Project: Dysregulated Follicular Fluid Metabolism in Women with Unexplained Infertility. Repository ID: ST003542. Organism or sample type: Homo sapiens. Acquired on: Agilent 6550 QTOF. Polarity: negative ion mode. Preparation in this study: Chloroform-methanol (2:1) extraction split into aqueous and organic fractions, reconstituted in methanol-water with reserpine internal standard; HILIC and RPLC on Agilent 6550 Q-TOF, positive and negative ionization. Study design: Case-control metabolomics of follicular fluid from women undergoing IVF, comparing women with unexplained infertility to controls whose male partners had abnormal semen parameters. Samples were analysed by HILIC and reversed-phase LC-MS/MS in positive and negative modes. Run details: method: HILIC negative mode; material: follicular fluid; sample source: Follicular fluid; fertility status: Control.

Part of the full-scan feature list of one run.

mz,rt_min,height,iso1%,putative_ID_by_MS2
414.988,1.60,1.2e4,7,
379.010,1.60,1.1e4,-,
166.013,1.60,5.6e3,-,
419.000,1.60,3.9e3,-,
476.069,1.60,3.0e3,-,
472.944,1.60,2.6e3,-,
617.109,1.60,2.2e3,-,
223.838,1.60,2.2e3,-,
371.904,1.60,1.9e3,-,
344.928,1.60,1.8e3,-,
335.928,1.60,1.7e3,-,
183.012,1.60,1.7e3,-,
165.003,1.60,1.6e3,-,
492.895,1.60,1.5e3,-,
337.924,1.60,1.5e3,-,
300.890,1.60,1.5e3,-,
490.899,1.60,1.5e3,-,
626.973,1.60,1.4e3,-,
299.950,1.60,1.4e3,-,
220.843,1.60,1.3e3,-,
292.891,1.60,1.3e3,-,
320.945,1.60,1.2e3,-,
230.951,1.60,1.2e3,-,
452.935,1.60,1.2e3,-,
219.844,1.68,1.7e4,-,
221.840,1.68,1.0e4,-,
257.817,1.68,9.8e3,-,
255.820,1.68,9.6e3,-,
142.065,1.68,3.3e3,-,
259.814,1.68,3.0e3,-,
171.832,1.68,2.8e3,-,
373.900,1.68,1.5e3,-,
265.848,1.68,1.4e3,-,
263.850,1.68,1.1e3,-,
176.824,1.72,3.7e3,-,
173.830,1.72,2.0e3,-,
146.045,1.77,2.3e5,5,
128.034,1.77,3.4e4,-,
102.055,1.77,3.3e4,-,
359.043,1.77,2.5e4,-,
286.058,1.77,1.9e4,-,
477.074,1.77,3.8e3,-,
428.105,1.77,3.3e3,-,
174.039,1.77,2.6e3,-,
380.012,1.77,2.3e3,-,
134.864,1.84,2.8e4,-,
132.867,1.84,2.7e4,-,
225.984,1.84,1.9e4,-,
218.102,1.84,1.8e4,-,
204.002,1.84,1.7e4,-,
227.981,1.84,5.5e3,-,
482.100,1.84,5.1e3,-,
219.968,1.84,4.9e3,-,
309.967,1.84,2.7e3,-,
504.081,1.84,2.2e3,-,
216.097,1.89,3.2e3,-,
276.059,1.89,2.7e3,-,
169.833,1.89,2.1e3,-,
357.042,1.89,1.6e3,-,
156.896,1.89,1.5e3,-,
229.068,1.98,9.6e3,-,
222.997,1.98,3.1e3,-,
232.994,1.98,2.4e3,-,
204.923,1.98,1.2e3,-,
378.150,2.05,3.3e4,16,
103.039,2.05,2.2e4,5,
215.071,2.05,1.3e4,-,
160.997,2.05,1.1e4,-,
227.903,2.05,1.1e4,11,
171.025,2.05,1.1e4,6,
162.994,2.05,4.0e3,-,
214.075,2.05,3.1e3,-,
259.997,2.05,2.9e3,-,
222.969,2.05,2.2e3,-,
446.138,2.05,2.0e3,-,
287.915,2.05,1.9e3,-,
202.926,2.05,1.5e3,-,
247.960,2.05,1.3e3,-,
363.120,2.05,1.3e3,-,
436.107,2.09,5.3e3,-,
141.868,2.10,1.7e3,-,
234.868,2.14,1.2e3,-,
357.048,2.20,1.9e3,-,
308.097,2.24,5.1e3,-,
207.930,2.24,1.7e3,-,
366.056,2.24,1.6e3,-,
167.835,2.24,1.4e3,-,
200.805,2.24,1.2e3,-,
184.875,2.27,2.7e3,-,
251.069,2.29,3.8e3,-,
161.848,2.29,1.9e3,-,
265.849,2.29,1.3e3,-,
170.892,2.29,1.2e3,-,
186.867,2.31,1.7e3,-,
166.923,2.37,1.8e3,-,
177.844,2.37,1.5e3,-,
217.850,2.37,1.2e3,-,
124.890,2.37,1.2e3,-,
207.835,2.41,3.4e3,-,
196.857,2.41,1.4e3,-,
178.972,2.41,1.2e3,-,
205.838,2.43,4.0e3,-,
127.869,2.43,1.4e3,-,
220.845,2.48,1.6e3,-,
130.965,2.48,1.5e3,-,
116.927,2.48,1.3e3,-,
154.926,2.50,5.8e3,-,
143.865,2.50,1.2e3,-,
154.900,2.51,3.8e3,-,
161.847,2.51,2.1e3,-,
198.918,2.51,1.4e3,-,
209.833,2.55,1.6e3,-,
181.896,2.55,1.2e3,-,
102.953,2.55,1.2e3,-,
158.977,2.59,1.5e3,-,
164.926,2.61,5.2e3,-,
223.835,2.61,2.4e3,13,
125.872,2.61,2.2e3,-,
166.922,2.63,1.7e3,-,
185.055,2.64,6.8e3,15,
141.065,2.66,1.4e3,-,
243.011,2.68,1.4e3,-,
156.897,2.69,2.5e3,-,
179.840,2.69,1.4e3,-,
163.843,2.75,1.8e3,-,
174.039,2.75,1.6e3,-,
194.860,2.75,1.3e3,-,
146.865,2.79,2.6e3,-,
138.866,2.82,1.4e3,-,
228.851,2.82,1.2e3,-,
145.929,2.84,1.8e3,-,
425.076,2.84,1.4e3,-,
200.801,2.84,1.2e3,-,
230.846,2.84,1.2e3,-,
186.865,2.87,1.4e3,-,
216.922,2.87,1.2e3,-,
144.869,2.91,2.5e3,-,
216.926,2.94,1.5e3,-,
132.995,3.00,1.5e3,-,
158.845,3.01,1.9e3,-,
633.084,3.01,1.7e3,-,
167.017,3.01,1.6e3,-,
228.851,3.03,1.2e3,-,
166.832,3.05,1.1e3,-,
158.976,3.06,1.2e3,-,
233.915,3.13,2.2e3,-,
114.018,3.13,1.8e3,-,
207.950,3.13,1.4e3,-,
255.961,3.13,1.4e3,-,
223.923,3.13,1.2e3,-,
132.029,3.17,9.5e4,-,
134.864,3.17,1.7e4,-,
132.866,3.17,1.6e4,-,
287.047,3.17,1.2e4,-,
189.985,3.17,7.5e3,-,
136.862,3.17,6.2e3,-,
211.969,3.17,5.3e3,-,
251.987,3.17,5.2e3,-,
205.952,3.17,4.1e3,-,
115.002,3.17,4.0e3,-,
229.918,3.17,3.9e3,-,
324.995,3.17,3.3e3,-,
331.010,3.17,3.3e3,-,
231.915,3.17,2.9e3,-,
191.984,3.17,2.6e3,-,
154.010,3.17,2.4e3,-,
232.762,3.17,2.2e3,-,
213.967,3.17,1.9e3,-,
221.924,3.17,1.9e3,-,
439.093,3.17,1.9e3,27,
303.013,3.17,1.4e3,-,
221.998,3.17,1.4e3,-,
265.848,3.17,1.3e3,-,
234.759,3.21,1.6e3,-,
215.981,3.25,2.2e3,-,
132.996,3.32,1.2e3,-,
447.060,3.37,1.0e4,18,
469.042,3.37,2.9e3,21,
425.079,3.39,3.9e4,16,
458.090,3.39,1.6e3,-,
304.058,3.39,1.5e3,-,
463.027,3.39,1.5e3,-,
217.083,3.48,1.4e3,-,
587.132,3.48,1.3e3,34,
200.804,3.50,1.7e3,-,
178.976,3.50,1.7e3,-,
161.845,3.57,1.5e3,-,
198.807,3.63,3.2e3,-,
345.139,3.68,3.8e3,18,
178.975,3.70,1.4e3,-,
132.996,3.77,1.3e3,-,
197.807,3.83,1.5e5,-,
199.804,3.83,6.9e4,-,
158.978,3.86,1.3e3,-,
195.810,3.93,1.2e5,-,
201.800,3.95,1.4e4,-,
193.814,3.95,6.7e3,-,
130.965,3.96,1.4e3,-,
203.798,3.96,1.3e3,-,
196.810,4.00,2.5e3,-,
122.893,4.08,3.9e3,-,
159.859,4.08,2.6e3,-,
213.887,4.08,1.9e3,-,
124.890,4.08,1.2e3,-,
157.861,4.10,3.6e3,-,
198.922,4.18,1.4e3,-,
274.103,4.19,1.8e4,14,C10H16N3O6-
296.084,4.19,4.8e3,12,
188.910,4.19,3.5e3,18,
256.092,4.19,2.4e3,-,
178.919,4.19,2.3e3,-,
145.059,4.19,1.7e3,-,
203.012,4.23,4.7e3,-,
252.977,4.23,4.3e3,-,
186.913,4.23,3.6e3,-,
128.034,4.23,3.1e3,-,
244.963,4.23,2.5e3,-,
148.979,4.23,2.1e3,-,
187.041,4.27,2.3e5,7,
186.044,4.27,5.1e4,-,
201.036,4.27,3.8e4,7,
307.033,4.27,1.6e4,11,
231.966,4.27,8.6e3,-,
263.006,4.27,6.4e3,-,
232.972,4.27,3.7e3,-,
221.010,4.27,2.8e3,-,
187.976,4.27,2.3e3,-,
152.952,4.27,2.1e3,-,
119.914,4.27,1.5e3,-,
243.967,4.27,1.3e3,-,
419.046,4.27,1.2e3,-,
240.967,4.30,7.0e3,9,
146.981,4.30,6.3e3,-,
291.055,4.30,2.6e3,-,
190.908,4.30,2.0e3,-,
205.013,4.30,1.7e3,-,
331.000,4.30,1.5e3,-,
172.976,4.30,1.3e3,-,
103.919,4.35,5.5e3,-,
254.975,4.35,1.8e3,-,
115.019,4.40,3.6e3,-,
157.008,4.40,2.4e3,-,
208.954,4.45,2.0e3,-,
218.981,4.48,3.7e3,-,
198.922,4.48,1.5e3,-,
215.884,4.57,1.1e3,-,
132.995,4.68,1.3e3,-,
213.887,4.73,1.5e3,-,
201.055,4.78,1.4e3,-,
103.039,4.80,7.4e3,-,
178.978,4.85,1.2e3,-,
165.039,4.86,1.1e3,-,
195.049,4.88,1.2e4,-,
164.926,4.98,1.8e3,-,
174.954,5.13,6.9e3,6,
175.041,5.17,2.0e3,-,
130.965,5.28,1.2e3,-,
135.028,5.37,1.7e3,-,
174.039,5.37,1.5e3,-,
145.048,5.39,2.2e3,-,
230.765,5.39,1.4e3,-,
117.054,5.44,2.1e4,5,
234.760,5.47,2.0e3,-,
232.762,5.61,2.6e3,-,
131.070,6.38,1.6e3,-,
259.815,6.40,1.6e3,-,
257.817,6.46,4.4e3,9,
368.057,6.51,2.4e3,-,
643.241,6.51,1.5e3,36,
653.268,6.52,4.5e3,40,
219.843,6.54,4.9e3,13,
608.267,6.54,2.0e3,-,
607.263,6.63,4.8e3,-,
255.820,6.70,4.0e3,10,
193.085,6.70,2.0e3,-,
221.840,6.89,3.4e3,-,
117.019,6.89,1.7e3,-,
259.813,6.93,1.5e3,-,
171.830,7.02,1.3e3,-,
117.018,7.06,2.6e3,-,
173.080,7.18,1.9e3,-,
132.866,7.31,1.2e4,-,
134.864,7.57,1.3e4,-,
132.996,7.77,1.1e3,-,
219.840,7.81,1.9e3,-,
187.096,7.84,2.8e3,-,
221.117,7.98,1.3e3,-,
275.823,8.04,1.3e3,-,
273.826,8.09,1.3e3,-,
211.095,8.11,4.0e3,-,
255.085,8.18,8.2e3,16,
367.059,8.18,2.5e3,-,
173.034,8.18,1.5e3,-,
345.078,8.26,4.8e4,13,
172.034,8.26,7.4e3,15,
237.090,8.28,1.6e3,-,
129.054,8.43,8.5e3,12,
170.832,8.63,2.9e4,-,
154.972,8.73,9.8e3,6,
520.908,8.73,2.1e3,-,
226.977,8.79,1.2e3,-,
378.916,8.83,3.1e3,-,
112.984,8.84,3.9e4,3,
514.891,8.86,2.0e3,-,
136.861,8.88,5.0e3,-,
128.034,8.91,1.9e4,-,
248.959,8.95,2.6e4,6,
204.969,8.95,5.4e3,-,
384.933,9.08,7.8e3,-,
168.835,9.41,1.9e4,-,
174.827,9.49,1.2e4,-,
173.829,9.71,2.0e3,-,
172.829,9.77,2.4e4,-,
219.840,10.20,1.5e3,-,
218.807,10.29,1.2e3,-,
263.102,10.39,1.8e3,-,
176.824,10.47,3.3e3,-,
163.001,10.50,1.2e3,-,
158.846,10.68,1.4e3,-,
162.998,10.79,1.3e3,-,
175.041,10.96,2.6e3,-,
181.050,11.17,1.3e3,-,
174.955,11.23,1.2e3,-,
180.988,11.28,2.8e3,-,
175.038,11.47,2.1e3,-,
226.994,11.50,1.1e3,-,
130.991,11.65,2.3e3,-,
150.022,11.65,1.9e3,-,
194.988,11.65,1.4e3,-,
248.976,11.65,1.2e3,-,
301.050,11.67,4.2e3,15,
588.329,11.72,1.2e3,-,
192.988,11.81,2.0e3,-,
564.328,11.83,3.3e3,-,
162.999,12.02,2.3e3,-,
481.311,12.03,1.3e3,-,
540.328,12.09,1.6e4,28,
480.307,12.12,4.7e3,-,
530.300,12.12,1.5e3,33,
204.990,12.14,1.4e3,-,
259.816,12.25,1.2e3,-,
275.018,12.30,1.5e3,-,
566.343,12.32,1.9e3,38,
261.087,12.46,1.2e3,-,
239.091,12.57,6.6e3,-,
199.001,12.64,1.2e3,-,
240.094,12.66,1.2e3,-,
195.101,12.73,4.0e3,12,
275.014,12.73,1.4e3,-,
311.221,12.84,1.7e3,-,
216.992,12.86,1.2e3,-,
383.152,12.87,2.0e3,-,
418.074,12.91,1.3e3,-,
367.156,13.04,7.9e3,25,
345.087,13.12,1.2e3,29,
568.360,13.25,1.7e3,-,
267.065,13.30,2.1e3,-,
369.171,13.48,3.9e3,22,
236.985,13.48,1.8e3,-,
204.983,13.48,1.5e3,-,
167.835,13.53,1.7e3,-,
152.995,13.57,1.6e3,-,
182.987,13.57,1.1e3,-,
190.995,13.60,1.5e3,-,
116.995,13.60,1.4e3,-,
236.987,13.64,2.4e3,-,
128.996,13.64,1.7e3,-,
214.995,13.66,1.2e3,-,
158.987,13.68,1.8e3,-,
163.003,13.71,1.3e3,-,
182.988,13.81,1.1e3,-,
418.076,13.84,1.6e3,-,
223.837,13.84,1.4e3,-,
257.817,13.86,6.7e3,-,
170.986,13.89,4.3e3,-,
169.832,13.89,2.3e3,-,
221.840,13.91,5.8e3,-,
255.820,13.93,6.6e3,-,
219.844,14.02,8.2e3,-,
259.814,14.02,2.5e3,-,
158.987,14.04,1.2e3,-,
218.988,14.08,1.3e3,-,
153.867,14.11,4.8e3,-,
155.864,14.11,2.9e3,-,
198.807,14.11,1.5e3,-,
146.986,14.15,4.4e3,-,
163.002,14.15,1.2e3,-,
417.070,14.20,6.7e3,27,
236.987,14.20,6.6e3,-,
169.012,14.20,6.2e3,-,
373.081,14.20,2.8e3,-,
125.023,14.20,2.1e3,-,
385.167,14.20,1.9e3,26,
235.991,14.20,1.5e3,-,
133.013,14.24,1.5e5,4,C4H5O5-
115.003,14.24,3.1e4,5,
111.006,14.24,5.9e3,-,
147.028,14.24,2.3e3,-,
353.072,14.24,2.2e3,-,
326.026,14.24,1.3e3,-,
